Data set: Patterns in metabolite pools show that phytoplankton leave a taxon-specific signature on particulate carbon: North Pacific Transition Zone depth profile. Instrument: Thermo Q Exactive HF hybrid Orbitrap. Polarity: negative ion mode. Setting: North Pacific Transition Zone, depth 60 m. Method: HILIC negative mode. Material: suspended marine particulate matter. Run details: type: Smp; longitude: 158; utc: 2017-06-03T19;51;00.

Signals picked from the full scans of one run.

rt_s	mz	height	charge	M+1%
267	60.870	8.2e5	-	-
272	61.002	6.0e5	-	-
273	60.983	1.1e6	-	-
280	60.983	8.2e5	-	-
281	106.040	2.9e6	-	-
281	107.035	6.4e5	-	-
285	87.044	6.3e5	-	-
287	134.046	1.0e6	-	-
288	60.983	9.7e5	-	-
290	248.974	2.1e7	-	-
290	61.987	2.6e6	-	-
292	106.040	3.2e6	1	6
292	83.024	1.5e6	-	-
292	107.035	6.8e5	-	-
292	109.040	6.4e5	-	-
293	126.904	7.7e6	-	-
293	60.870	7.1e5	-	-
297	60.983	9.6e5	-	-
301	61.987	1.8e7	-	-
301	209.949	1.2e6	1	11
303	106.040	3.1e6	-	-
303	107.035	6.0e5	-	-
306	94.980	2.3e6	-	-
306	60.983	1.0e6	-	-
310	60.870	6.6e5	-	-
312	61.017	7.2e5	-	-
313	61.115	8.2e5	-	-
313	60.870	8.0e5	-	-
315	60.983	1.0e6	-	-
317	179.087	3.0e6	1	6
317	180.094	4.9e5	-	-
322	60.967	1.1e6	-	-
323	106.040	2.0e6	-	-
323	61.017	1.1e6	-	-
324	61.002	5.7e5	-	-
325	60.983	1.0e6	-	-
331	106.040	2.2e6	-	-
331	83.024	9.6e5	-	-
334	164.071	7.0e5	-	-
337	60.983	9.5e5	-	-
342	337.907	3.7e6	-	-
342	203.869	3.0e6	1	3
342	106.040	1.9e6	-	-
342	339.905	1.7e6	-	-
342	214.833	1.0e6	-	-
342	426.839	9.5e5	-	-
342	212.835	9.0e5	-	-
342	294.800	8.7e5	-	-
342	428.837	7.8e5	-	-
342	303.766	4.9e5	-	-
342	296.798	4.9e5	-	-
343	114.935	1.4e7	1	2
343	103.039	1.2e6	-	-
343	292.802	7.2e5	-	-
343	207.865	6.2e5	-	-
346	60.967	1.0e6	-	-
347	123.901	8.8e5	-	-
351	61.017	1.3e6	-	-
352	60.983	1.1e6	-	-
354	106.040	1.8e6	-	-
354	61.017	1.0e6	-	-
354	83.024	8.7e5	-	-
354	109.040	5.0e5	-	-
356	116.934	2.1e6	-	-
363	61.996	9.8e5	-	-
364	60.870	5.2e5	-	-
367	89.023	7.6e5	-	-
370	83.024	1.1e6	-	-
370	109.040	6.0e5	-	-
370	82.040	4.8e5	-	-
371	60.983	1.0e6	-	-
371	61.002	5.2e5	-	-
372	94.980	3.4e6	-	-
375	60.983	7.6e5	-	-
375	60.870	6.3e5	-	-
376	106.040	3.2e6	-	-
377	107.035	8.5e5	-	-
377	132.056	5.0e5	-	-
380	60.983	1.0e6	-	-
382	60.967	1.5e6	-	-
383	61.017	1.1e6	-	-
389	114.935	2.6e6	-	-
393	61.017	6.9e5	-	-
395	61.002	6.7e5	-	-
399	60.983	1.1e6	-	-
402	83.024	7.1e5	-	-
403	106.040	1.5e6	-	-
406	61.002	5.5e5	-	-
411	60.870	6.1e5	-	-
411	170.996	4.8e5	-	-
413	130.086	1.8e6	-	-
413	61.017	8.8e5	-	-
416	60.983	1.1e6	-	-
426	61.017	1.1e6	-	-
427	83.024	1.2e6	-	-
427	60.967	1.1e6	-	-
428	106.040	2.7e6	-	-
428	107.035	6.1e5	-	-
434	60.008	3.1e6	-	-
435	60.870	8.2e5	-	-
